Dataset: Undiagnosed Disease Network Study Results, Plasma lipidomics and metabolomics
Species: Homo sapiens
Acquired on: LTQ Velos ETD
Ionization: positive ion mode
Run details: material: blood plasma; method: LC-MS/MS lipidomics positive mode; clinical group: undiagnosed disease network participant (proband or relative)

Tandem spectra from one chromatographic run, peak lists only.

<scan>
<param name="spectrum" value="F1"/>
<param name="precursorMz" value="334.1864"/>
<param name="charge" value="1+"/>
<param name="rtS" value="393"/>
<mz>97.0825 109.0971 113.1436 115.0926 123.0631 125.1616 127.0694 131.0869 139.0887 141.1363 149.1285 155.0544 157.1401 164.1489 167.1206 169.2207 171.0693 186.9691 204.1375 215.1811 257.1430 271.1217 280.3246 298.2870 299.1532 306.3344 316.2665 317.1963</mz>
<intensity>275 133 128 101 127 75 67 86 82 92 181 100 219 127 181 245 290 72 75 77 79 68 160 149 73 107 570 999</intensity>
</scan>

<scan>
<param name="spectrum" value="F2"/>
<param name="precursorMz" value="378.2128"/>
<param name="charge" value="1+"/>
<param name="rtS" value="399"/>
<mz>85.0522 95.1260 97.0294 98.9981 101.1163 109.1194 111.0816 113.0541 115.0720 123.0896 131.1236 137.1008 139.1057 141.1151 142.1163 151.1066 155.0632 157.0920 159.1445 195.1403 231.1377 248.2021 318.1784 342.0797 343.1380 359.4060 360.2438 361.2531</mz>
<intensity>144 157 441 507 229 138 295 408 469 276 75 185 99 245 84 113 134 328 128 85 148 256 211 189 123 135 999 663</intensity>
</scan>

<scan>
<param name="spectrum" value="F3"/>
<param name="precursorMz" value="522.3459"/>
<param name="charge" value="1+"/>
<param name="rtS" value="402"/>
<mz>124.9864 184.0841 185.0959 186.0997 502.4222 503.4474 504.3763 505.1493</mz>
<intensity>12 740 323 212 36 157 999 28</intensity>
</scan>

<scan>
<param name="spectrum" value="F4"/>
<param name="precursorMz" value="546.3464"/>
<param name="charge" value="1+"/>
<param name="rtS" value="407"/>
<mz>104.1069 105.1101 106.1106 124.9998 184.0736 185.0773 186.0778 258.1089 527.3342 528.3355 546.3455</mz>
<intensity>420 125 15 28 999 348 220 11 14 90 164</intensity>
</scan>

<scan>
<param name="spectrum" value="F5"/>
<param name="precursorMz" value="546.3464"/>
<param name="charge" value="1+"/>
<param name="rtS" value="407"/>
<mz>184.0661 185.0623 186.0872 526.5266 527.4144 528.3939 529.3896</mz>
<intensity>327 104 42 54 999 958 72</intensity>
</scan>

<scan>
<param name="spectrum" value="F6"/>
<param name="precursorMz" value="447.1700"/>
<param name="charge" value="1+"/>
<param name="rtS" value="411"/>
<mz>99.1015 109.0770 115.1212 123.1258 157.1042 160.1499 169.1143 209.1763 215.1674 216.1269 223.0444 242.2176 258.9901 271.1597 272.1956 279.1306 280.1476 318.1442 335.1648 336.1471 391.1291 392.0939 403.3589 412.4867 413.2813 429.4050 430.3776 431.2663</mz>
<intensity>42 48 38 51 38 39 58 52 60 78 65 78 106 42 186 78 137 58 222 999 345 757 54 38 88 68 167 246</intensity>
</scan>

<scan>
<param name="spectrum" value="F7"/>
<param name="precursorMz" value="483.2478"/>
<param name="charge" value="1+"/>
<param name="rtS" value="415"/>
<mz>104.1069 105.1102 124.9995 146.9819 184.0735 185.0772 258.1095 299.2583 337.2744 359.2589 405.2386 439.2230 464.3139 465.3179 483.2486</mz>
<intensity>405 30 13 226 999 69 18 28 120 13 16 29 104 37 963</intensity>
</scan>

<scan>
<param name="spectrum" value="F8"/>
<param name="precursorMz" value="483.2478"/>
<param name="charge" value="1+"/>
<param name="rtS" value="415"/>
<mz>104.1131 146.9652 184.0875 185.0744 337.3036 359.3250 439.2713 464.3968 465.3957 466.4668</mz>
<intensity>156 52 369 33 23 42 24 999 532 20</intensity>
</scan>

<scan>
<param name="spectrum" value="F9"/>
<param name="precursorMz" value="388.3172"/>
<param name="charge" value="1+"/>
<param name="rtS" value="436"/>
<mz>94.9955 123.1453 135.1647 165.1373 169.1389 181.0799 183.0776 211.1008 227.0711 253.2416 255.0402 269.2566 271.1582 281.1150 283.1704 300.3086 301.2700 311.3019 325.2831 328.7504 329.6861 343.2667 353.2857 360.2668 367.2866 370.1697 371.2204 371.9196</mz>
<intensity>14 23 18 15 40 13 12 21 11 18 19 96 16 14 16 18 11 61 15 24 12 31 82 13 12 137 999 48</intensity>
</scan>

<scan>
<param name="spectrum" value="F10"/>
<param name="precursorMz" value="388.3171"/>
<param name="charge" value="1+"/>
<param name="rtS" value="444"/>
<mz>99.0732 127.1458 139.1206 169.2087 181.1131 183.0840 185.2133 205.1350 227.1895 255.2753 269.2382 283.0367 299.2432 301.2352 311.2942 325.2122 328.3433 329.1436 330.2653 337.2279 342.3066 343.2090 345.2523 346.2519 352.3118 353.2078 370.2930 371.1986</mz>
<intensity>12 11 14 12 11 15 17 11 17 25 43 17 11 12 22 40 35 11 14 16 43 48 14 11 17 117 151 999</intensity>
</scan>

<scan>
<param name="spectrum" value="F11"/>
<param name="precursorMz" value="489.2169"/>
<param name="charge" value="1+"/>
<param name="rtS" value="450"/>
<mz>377.0669 377.7645 433.1363 433.8410 471.4538</mz>
<intensity>506 14 999 26 23</intensity>
</scan>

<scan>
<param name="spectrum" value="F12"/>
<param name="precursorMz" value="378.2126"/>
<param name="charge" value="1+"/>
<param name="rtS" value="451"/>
<mz>97.1366 111.1144 113.0741 115.1498 121.1116 123.0558 141.0816 142.0945 155.1790 157.1196 159.1327 171.1506 191.1567 195.1655 248.2340 262.2426 266.1529 290.2521 318.2677 321.1024 322.0857 323.0634 327.1566 342.2977 343.2574 359.3610 360.2833 361.2358</mz>
<intensity>98 84 111 157 37 148 118 67 27 98 25 46 48 44 115 28 43 53 62 385 999 39 31 59 89 56 309 383</intensity>
</scan>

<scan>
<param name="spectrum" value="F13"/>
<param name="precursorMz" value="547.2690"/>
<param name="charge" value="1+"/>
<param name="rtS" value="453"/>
<mz>104.1068 105.1102 124.9991 134.1227 146.9819 148.9860 184.0735 184.8522 184.8565 185.0771 214.1736 229.2509 258.1096 265.7787 339.2961 341.2966 403.9302 458.4541 487.2719 508.3548 528.3439 529.3450</mz>
<intensity>383 35 17 15 128 18 999 13 12 92 16 17 20 14 15 48 16 18 80 14 66 45</intensity>
</scan>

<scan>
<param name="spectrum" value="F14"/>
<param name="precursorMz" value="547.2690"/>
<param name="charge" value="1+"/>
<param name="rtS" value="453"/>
<mz>146.9260 184.0613 185.0930 249.0910 309.1804 361.2143 371.3504 405.4075 413.0628 417.3188 419.4320 433.2907 435.5204 443.3966 459.4145 486.3181 487.3302 488.3903 489.4462 503.3612 510.6912 511.5626 512.2477 518.4072 528.3511 529.4089 530.4199 538.2003</mz>
<intensity>15 362 30 13 14 14 26 14 13 37 27 47 14 13 45 142 589 132 25 21 16 29 23 19 999 991 172 30</intensity>
</scan>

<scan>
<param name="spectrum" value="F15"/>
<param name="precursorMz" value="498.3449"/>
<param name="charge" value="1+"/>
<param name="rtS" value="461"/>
<mz>104.1047 105.1109 184.0639 185.0891 186.0918 478.4619 479.4282 480.3754</mz>
<intensity>95 38 291 108 49 52 658 999</intensity>
</scan>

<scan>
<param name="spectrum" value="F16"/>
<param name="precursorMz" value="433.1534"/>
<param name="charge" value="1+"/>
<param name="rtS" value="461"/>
<mz>159.1360 187.1652 193.0118 215.1332 223.0910 226.9656 245.0035 271.2391 279.1312 321.0793 326.7623 335.2016 377.1257 378.1180 397.4407 415.3412 416.3420</mz>
<intensity>28 17 15 104 84 14 92 98 334 256 17 758 999 37 15 56 28</intensity>
</scan>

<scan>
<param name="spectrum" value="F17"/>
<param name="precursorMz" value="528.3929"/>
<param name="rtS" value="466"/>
<mz>184.0640 328.2532 498.9330 510.4294 511.3768</mz>
<intensity>272 11 11 999 22</intensity>
</scan>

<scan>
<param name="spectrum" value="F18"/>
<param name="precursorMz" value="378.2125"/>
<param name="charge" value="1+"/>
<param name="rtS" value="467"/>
<mz>95.1142 97.1230 99.0903 101.1072 111.0835 113.0848 115.1377 123.1290 125.0518 141.1158 157.0803 159.1796 177.0319 195.0593 196.2391 231.1380 248.1447 318.2421 320.2295 321.1361 322.0388 327.1490 332.3042 334.3669 343.1739 360.2039 361.2745 378.2169</mz>
<intensity>55 124 141 56 56 153 232 125 55 104 94 41 41 57 49 43 139 75 43 61 73 68 40 62 100 382 628 999</intensity>
</scan>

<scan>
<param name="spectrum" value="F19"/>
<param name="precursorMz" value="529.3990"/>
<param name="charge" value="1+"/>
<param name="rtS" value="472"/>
<mz>104.1069 105.1101 124.9995 184.0735 185.0771 258.1104 347.3371 512.3924</mz>
<intensity>399 91 18 999 215 17 21 95</intensity>
</scan>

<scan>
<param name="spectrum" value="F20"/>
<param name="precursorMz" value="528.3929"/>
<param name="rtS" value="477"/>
<mz>184.0711 471.4121 472.2857 493.3779 510.4424 511.3919 520.0377</mz>
<intensity>229 11 32 15 999 84 21</intensity>
</scan>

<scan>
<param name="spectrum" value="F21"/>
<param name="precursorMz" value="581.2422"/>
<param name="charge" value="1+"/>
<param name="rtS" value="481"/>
<mz>469.1541 470.1778 525.2587 526.1138 526.7751</mz>
<intensity>16 11 999 860 21</intensity>
</scan>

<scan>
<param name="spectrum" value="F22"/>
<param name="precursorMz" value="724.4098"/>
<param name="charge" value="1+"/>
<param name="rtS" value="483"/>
<mz>364.0175 424.4556 478.1979 479.2820 533.3506 569.1263 577.8233 594.3832 621.4296 623.3873 635.3723 637.5637 645.7651 647.3981 650.1996 663.4822 664.4603 665.4704 666.4202 670.9371 678.4316 689.4545 690.6312 705.5848 706.6580 707.6750 715.0485 716.1813</mz>
<intensity>132 185 141 206 279 163 218 452 191 159 137 188 214 222 258 344 225 284 387 174 151 189 291 235 999 650 140 413</intensity>
</scan>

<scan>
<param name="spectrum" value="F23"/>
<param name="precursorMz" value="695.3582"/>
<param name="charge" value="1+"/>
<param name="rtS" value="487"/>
<mz>348.9781 351.2924 377.3562 393.1913 395.2685 409.4914 423.3600 465.3487 477.2402 507.5020 523.2473 563.3830 565.3691 595.3750 616.3824 621.5037 622.5129 633.5330 634.3478 635.3671 637.4264 651.4641 659.1455 663.4537 665.4908 677.5882 678.4847 686.9753</mz>
<intensity>250 234 229 320 216 221 512 506 212 401 302 317 481 266 232 187 215 240 185 672 959 395 297 321 347 999 341 310</intensity>
</scan>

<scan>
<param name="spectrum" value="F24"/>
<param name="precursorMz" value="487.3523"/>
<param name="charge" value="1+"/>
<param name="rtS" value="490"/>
<mz>346.3341 426.3252 431.2954 469.3293 470.2722</mz>
<intensity>213 22 15 999 14</intensity>
</scan>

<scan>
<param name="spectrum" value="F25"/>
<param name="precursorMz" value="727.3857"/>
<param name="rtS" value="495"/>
<mz>140.9766 205.0295 223.2638 283.1970 320.8629 365.0585 369.1827 414.2951 424.7004 454.3970 537.0048 546.8249 552.0113 557.2117 613.2696 657.8716 669.3313 727.3856</mz>
<intensity>16 17 20 19 20 17 80 20 25 17 17 16 24 25 360 21 999 390</intensity>
</scan>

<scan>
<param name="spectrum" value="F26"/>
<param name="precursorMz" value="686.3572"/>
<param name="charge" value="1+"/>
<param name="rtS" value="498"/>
<mz>309.2535 367.2600 384.2433 431.0566 456.0653 468.1808 540.3751 556.3318 565.2465 569.4594 571.5282 581.4331 598.5347 601.2612 605.4751 609.3965 610.4212 625.4364 626.3913 627.4901 628.4748 640.4562 650.3450 651.4489 667.6777 668.5690 669.4108 677.2365</mz>
<intensity>26 18 17 64 21 19 18 55 27 17 21 23 19 20 18 22 25 26 38 65 73 21 24 134 52 186 999 19</intensity>
</scan>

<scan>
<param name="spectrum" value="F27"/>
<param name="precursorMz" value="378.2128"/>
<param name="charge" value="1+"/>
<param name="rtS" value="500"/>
<mz>99.0851 101.1188 111.1483 113.0698 115.1565 123.1394 131.1604 141.0089 157.1590 159.1902 163.1404 171.1282 195.1674 231.2319 248.2423 287.3176 311.2939 318.0814 319.2267 320.1765 327.1663 332.2827 337.2811 342.3271 343.2366 350.2989 360.2427 361.3145</mz>
<intensity>229 87 81 164 303 178 56 48 188 55 43 68 128 83 224 43 46 108 999 41 70 58 42 68 84 42 696 371</intensity>
</scan>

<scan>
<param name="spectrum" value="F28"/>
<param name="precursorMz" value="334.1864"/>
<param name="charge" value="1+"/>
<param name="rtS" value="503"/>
<mz>99.1114 101.1160 109.0521 113.1554 115.1037 131.0658 138.9241 141.0653 157.1055 167.1596 169.1747 171.1366 203.1861 204.2438 215.1830 243.1718 246.2159 255.1265 257.1499 267.3046 271.1188 274.2970 276.2019 298.3314 299.2168 316.2658 317.1424 325.9651</mz>
<intensity>110 403 150 240 169 64 118 90 239 120 271 321 81 151 94 69 65 55 80 54 53 125 61 66 88 625 999 66</intensity>
</scan>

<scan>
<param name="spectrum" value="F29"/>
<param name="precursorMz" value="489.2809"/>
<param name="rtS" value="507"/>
<mz>209.1300 237.1488 293.2266 317.0742 319.2279 325.1824 331.3128 345.2708 359.1646 375.2231 377.1420 389.3477 390.7157 393.3163 401.2491 407.3204 413.3633 415.0740 429.2375 431.3210 433.3578 443.4092 445.3534 453.2621 454.2062 471.3714 472.2992 480.7816</mz>
<intensity>38 51 36 42 53 53 36 44 145 45 45 65 53 41 162 39 60 40 171 128 51 58 59 85 85 999 386 453</intensity>
</scan>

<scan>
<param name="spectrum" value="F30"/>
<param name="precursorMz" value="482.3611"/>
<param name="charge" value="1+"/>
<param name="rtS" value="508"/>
<mz>104.0985 239.2383 280.2088 283.2873 295.2074 325.3161 351.1990 352.2422 367.2718 368.2406 369.1745 394.3401 395.2233 401.2618 408.3736 409.3216 421.3594 422.3192 423.3268 424.3515 437.4386 446.3780 447.3465 463.4048 464.3957 465.4277 473.9762 482.3657</mz>
<intensity>428 26 21 67 35 74 43 33 27 22 24 25 29 118 24 21 114 109 68 38 37 32 41 54 263 999 36 848</intensity>
</scan>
